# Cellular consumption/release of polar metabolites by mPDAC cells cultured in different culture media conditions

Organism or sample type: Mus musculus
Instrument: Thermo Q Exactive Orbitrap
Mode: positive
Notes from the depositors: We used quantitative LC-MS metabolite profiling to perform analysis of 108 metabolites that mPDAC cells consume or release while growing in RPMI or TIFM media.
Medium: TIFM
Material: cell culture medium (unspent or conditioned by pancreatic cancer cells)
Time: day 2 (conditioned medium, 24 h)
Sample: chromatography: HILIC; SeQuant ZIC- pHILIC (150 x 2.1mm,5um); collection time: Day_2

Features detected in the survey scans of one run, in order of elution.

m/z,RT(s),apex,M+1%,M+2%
148.061,535,8.9e4,-,-
357.136,536,1.6e5,-,-
253.079,536,1.4e5,-,-
337.135,536,9.4e4,-,-
204.088,536,7.9e4,-,-
238.992,537,1.8e5,-,-
254.070,537,1.4e5,-,-
260.975,537,8.0e4,-,-
174.149,537,5.9e4,-,-
314.147,537,5.6e4,-,-
319.164,537,4.7e4,-,-
172.110,537,4.5e4,-,-
233.064,538,4.7e5,9,-
203.016,538,3.4e5,-,-
687.203,538,2.5e5,-,-
80.948,538,8.4e4,-,-
240.990,538,7.3e4,-,-
320.167,539,6.1e5,-,-
339.346,539,4.7e5,-,-
280.166,539,1.9e5,-,-
181.034,539,1.4e5,-,-
310.311,539,1.2e5,-,-
376.899,539,6.7e4,-,-
720.983,539,6.4e4,-,-
115.123,539,5.6e4,-,-
500.891,539,4.4e4,-,-
718.984,539,4.3e4,-,-
354.337,541,2.1e5,-,-
131.082,541,1.3e5,-,-
302.137,541,8.0e4,-,-
722.979,541,7.7e4,-,-
724.976,541,6.6e4,-,-
118.091,541,5.3e4,-,-
352.322,541,5.2e4,-,-
184.074,541,4.8e4,-,-
294.207,541,4.7e4,-,-
214.181,541,4.4e4,-,-
726.972,541,4.3e4,-,-
360.181,541,4.2e4,-,-
278.212,541,4.2e4,-,-
293.223,541,4.1e4,-,-
183.078,541,3.9e4,-,-
125.091,541,3.9e4,-,-
720.020,542,2.5e5,-,-
159.052,542,2.0e5,-,-
228.108,542,1.5e5,-,-
176.078,542,9.9e4,-,-
102.128,542,7.5e4,-,-
724.014,542,5.7e4,-,-
686.199,542,4.2e4,-,-
284.107,543,1.1e5,-,-
583.174,543,5.5e4,-,-
289.335,543,3.9e4,-,-
362.085,544,1.2e5,-,-
343.006,544,5.5e4,-,-
638.023,544,4.9e4,-,-
265.159,545,5.4e4,-,-
194.010,545,4.2e4,-,-
721.055,547,1.1e5,-,-
353.233,547,1.1e5,-,-
226.069,547,6.6e4,-,-
336.088,547,5.4e4,-,-
501.055,547,4.9e4,-,-
606.064,547,4.1e4,-,-
717.062,548,8.2e5,7,39
709.074,548,6.6e5,13,-
552.061,548,8.6e4,-,-
79.229,548,6.8e4,-,-
336.054,548,6.3e4,-,-
342.045,548,5.2e4,-,-
79.451,548,4.8e4,-,-
285.048,548,4.8e4,-,-
177.044,548,4.8e4,-,-
198.011,548,4.5e4,-,-
707.077,549,1.6e5,-,-
338.051,549,1.4e5,-,-
340.048,549,1.1e5,-,-
874.075,549,1.0e5,77,78
872.077,549,1.0e5,-,-
873.077,549,9.5e4,-,-
499.058,549,7.3e4,-,-
554.058,549,7.2e4,51,-
313.984,549,6.5e4,-,-
605.064,549,6.4e4,-,-
607.061,549,5.8e4,-,-
871.079,549,5.7e4,-,-
553.061,549,5.5e4,-,-
497.061,549,5.4e4,-,-
179.041,549,5.1e4,-,-
79.007,549,4.8e4,-,-
870.079,549,4.6e4,-,-
212.123,550,6.5e4,-,-
551.064,550,5.0e4,-,-
444.058,550,4.8e4,-,-
171.121,550,4.1e4,-,-
550.065,550,4.0e4,-,-
446.054,551,9.3e4,-,-
722.017,553,1.6e5,-,-
122.078,553,7.9e4,-,-
122.069,553,6.1e4,-,-
227.125,554,4.8e5,-,-
198.098,554,3.9e5,-,-
718.023,554,3.2e5,-,-
233.064,554,2.8e5,-,-
716.026,554,2.4e5,-,-
204.118,554,1.6e5,-,-
271.142,554,1.6e5,-,-
212.106,554,1.5e5,-,-
308.092,554,1.5e5,-,-
250.100,554,1.4e5,-,-
252.145,554,1.2e5,-,-
122.069,554,1.1e5,-,-
213.095,554,1.1e5,-,-
226.108,554,1.1e5,-,-
720.981,554,7.4e4,-,-
212.066,554,7.2e4,-,-
114.092,554,5.9e4,-,-
340.349,554,5.2e4,-,-
147.115,555,8.7e5,-,-
123.077,555,7.2e5,-,-
105.043,555,7.2e5,-,-
203.053,555,6.8e5,-,-
212.113,555,5.0e5,-,-
302.072,555,4.3e5,-,-
244.080,555,3.4e5,-,-
209.073,555,2.2e5,-,-
307.027,555,2.0e5,-,-
214.100,555,1.8e5,-,-
179.104,555,1.6e5,-,-
125.074,555,1.6e5,-,-
139.087,555,1.2e5,-,-
166.087,555,1.1e5,-,-
171.077,555,9.2e4,-,-
198.113,555,8.5e4,-,-
170.129,555,8.3e4,-,-
90.074,555,5.6e4,-,-
110.071,556,9.9e5,-,-
131.091,556,9.5e5,-,-
119.072,556,8.2e5,-,-
136.079,556,4.8e5,-,-
149.115,556,2.7e5,-,-
236.105,556,2.1e5,-,-
257.150,556,1.6e5,-,-
129.104,556,1.5e5,-,-
332.186,556,1.3e5,-,-
301.075,556,1.2e5,-,-
172.097,556,1.1e5,-,-
100.077,556,6.2e4,-,-
482.406,556,6.1e4,-,-
120.061,557,4.1e5,-,-
254.116,557,3.5e5,-,-
77.070,557,1.1e5,-,-
136.097,557,7.7e4,-,-
164.030,558,7.0e5,-,-
332.148,558,6.1e5,-,-
234.078,558,5.9e5,-,-
82.053,558,4.0e5,-,-
144.983,558,2.3e5,-,-
162.076,558,2.0e5,-,-
160.097,558,1.7e5,-,-
145.098,558,1.4e5,-,-
74.097,560,8.1e5,-,-
331.154,560,2.0e5,-,-
199.111,561,4.2e5,-,-
188.460,563,6.6e5,-,-
75.805,569,8.8e5,-,-
79.115,573,9.8e5,-,-
73.611,575,1.0e6,-,-
86.420,576,9.7e5,-,-
72.699,576,9.4e5,-,-
81.207,577,8.8e5,-,-
358.105,586,9.0e5,-,-
98.812,586,5.1e5,-,-
132.014,587,8.0e5,-,-
437.019,587,6.8e5,-,-
106.087,587,4.4e5,-,-
81.563,587,3.5e5,-,-
553.802,588,8.7e5,-,-
158.611,588,4.0e5,-,-
74.097,589,8.0e5,-,-
523.459,589,7.7e5,-,-
232.649,589,6.4e5,-,-
144.157,589,4.7e5,-,-
85.205,589,3.7e5,-,-
74.219,589,3.3e5,-,-
94.340,589,3.1e5,-,-
147.054,590,5.6e5,-,-
147.051,590,5.6e5,-,-
86.032,590,4.0e5,-,-
205.904,590,3.7e5,-,-
105.085,592,7.5e5,-,-
119.261,592,7.1e5,-,-
149.337,592,4.7e5,-,-
125.072,592,3.3e5,-,-
358.165,593,5.4e5,-,-
74.211,593,3.9e5,-,-
102.889,593,3.2e5,-,-
127.021,594,6.4e5,-,-
165.626,594,4.0e5,-,-
74.853,594,3.2e5,-,-
